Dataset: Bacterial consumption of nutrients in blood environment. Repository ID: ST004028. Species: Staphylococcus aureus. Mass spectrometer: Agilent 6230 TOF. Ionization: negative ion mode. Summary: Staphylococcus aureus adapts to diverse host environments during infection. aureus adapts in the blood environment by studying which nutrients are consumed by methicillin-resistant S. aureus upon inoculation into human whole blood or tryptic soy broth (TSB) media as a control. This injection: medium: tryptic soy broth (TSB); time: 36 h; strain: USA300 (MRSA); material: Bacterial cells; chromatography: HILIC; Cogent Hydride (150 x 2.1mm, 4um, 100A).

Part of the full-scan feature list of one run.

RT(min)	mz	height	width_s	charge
5.22	1078.851	6.0e3	4	-
5.24	847.901	2.0e4	6	-
5.24	1051.863	1.2e4	5	-
5.24	983.878	1.1e4	6	1
5.24	854.375	9.4e3	6	-
5.24	1187.838	9.4e3	5	-
5.24	1119.851	9.2e3	4	-
5.24	752.395	8.7e3	5	-
5.24	650.412	8.5e3	5	-
5.24	684.405	8.3e3	5	-
5.24	718.400	7.7e3	6	-
5.24	786.387	7.6e3	6	-
5.24	820.382	7.2e3	6	-
5.24	874.893	6.5e3	5	-
5.24	990.349	6.5e3	4	-
5.24	616.418	6.4e3	5	-
5.24	969.857	6.0e3	6	-
5.25	1024.342	8.9e3	5	-
5.25	888.368	8.6e3	4	-
5.25	1058.339	7.8e3	5	-
5.25	922.363	7.6e3	6	-
5.25	643.405	6.1e3	5	-
5.25	1092.329	6.1e3	5	-
5.25	1194.311	5.7e3	4	-
5.27	1166.789	1.2e4	5	-
5.29	1098.802	1.4e4	5	-
5.29	1133.803	9.9e3	20	-
5.29	840.335	8.0e3	13	1
5.29	772.346	7.7e3	14	1
5.29	770.964	7.6e3	5	-
5.30	431.026	4.5e4	5	-
5.30	499.014	2.3e4	4	-
5.30	567.001	1.5e4	4	-
5.30	725.875	1.4e4	60	-
5.30	634.987	1.2e4	5	-
5.30	525.230	1.1e4	4	-
5.30	1168.332	9.1e3	8	-
5.30	593.218	7.6e3	5	-
5.30	1035.816	7.3e3	10	-
5.30	545.221	6.1e3	7	-
5.32	1032.359	1.1e4	7	-
5.32	1066.350	1.0e4	8	2
5.32	1100.344	9.4e3	7	1
5.32	794.888	6.8e3	6	-
5.32	862.886	5.7e3	4	-
5.34	795.944	4.6e4	5	1
5.34	162.076	3.7e4	5	-
5.34	863.932	3.4e4	5	1
5.34	255.131	3.1e4	4	-
5.34	931.918	2.9e4	5	1
5.34	999.906	2.2e4	5	1
5.34	1067.894	2.0e4	5	-
5.34	238.930	2.0e4	6	-
5.34	391.107	1.9e4	5	-
5.34	726.414	1.8e4	7	-
5.34	1135.881	1.8e4	6	1
5.34	459.094	1.8e4	4	-
5.34	692.420	1.7e4	6	-
5.34	663.055	1.6e4	4	-
5.34	794.401	1.6e4	7	-
5.34	760.406	1.6e4	7	2
5.34	828.395	1.5e4	7	1
5.34	731.042	1.5e4	4	-
5.34	896.382	1.5e4	7	1
5.34	862.388	1.5e4	7	-
5.34	323.118	1.5e4	5	-
5.34	799.031	1.3e4	4	-
5.34	527.082	1.3e4	5	-
5.34	964.370	1.2e4	7	1
5.34	998.363	1.2e4	8	1
5.34	867.019	1.2e4	4	-
5.34	658.426	1.1e4	7	-
5.34	595.069	1.0e4	4	-
5.34	897.925	9.1e3	5	-
5.34	761.949	9.1e3	5	-
5.34	829.940	8.9e3	4	-
5.34	1101.888	7.8e3	5	2
5.34	726.901	7.6e3	4	-
5.34	1169.873	7.5e3	5	-
5.34	240.927	6.9e3	7	-
5.34	1137.422	6.8e3	4	-
5.34	828.898	6.8e3	7	-
5.34	624.430	5.8e3	4	-
5.34	693.962	5.7e3	4	-
5.35	633.323	2.2e4	8	1
5.35	930.376	1.4e4	7	-
5.35	292.139	1.3e4	8	-
5.35	670.228	1.2e4	7	1
5.35	701.311	1.2e4	8	1
5.35	360.126	9.7e3	9	-
5.35	1134.337	9.7e3	7	2
5.35	512.271	8.6e3	4	-
5.35	428.114	7.7e3	9	-
5.35	738.217	7.5e3	7	1
5.35	930.873	6.7e3	6	-
5.35	806.203	6.6e3	6	-
5.35	111.861	6.5e3	12	-
5.35	496.100	5.8e3	7	-
5.37	602.241	1.3e4	9	1
5.37	534.253	1.2e4	8	1
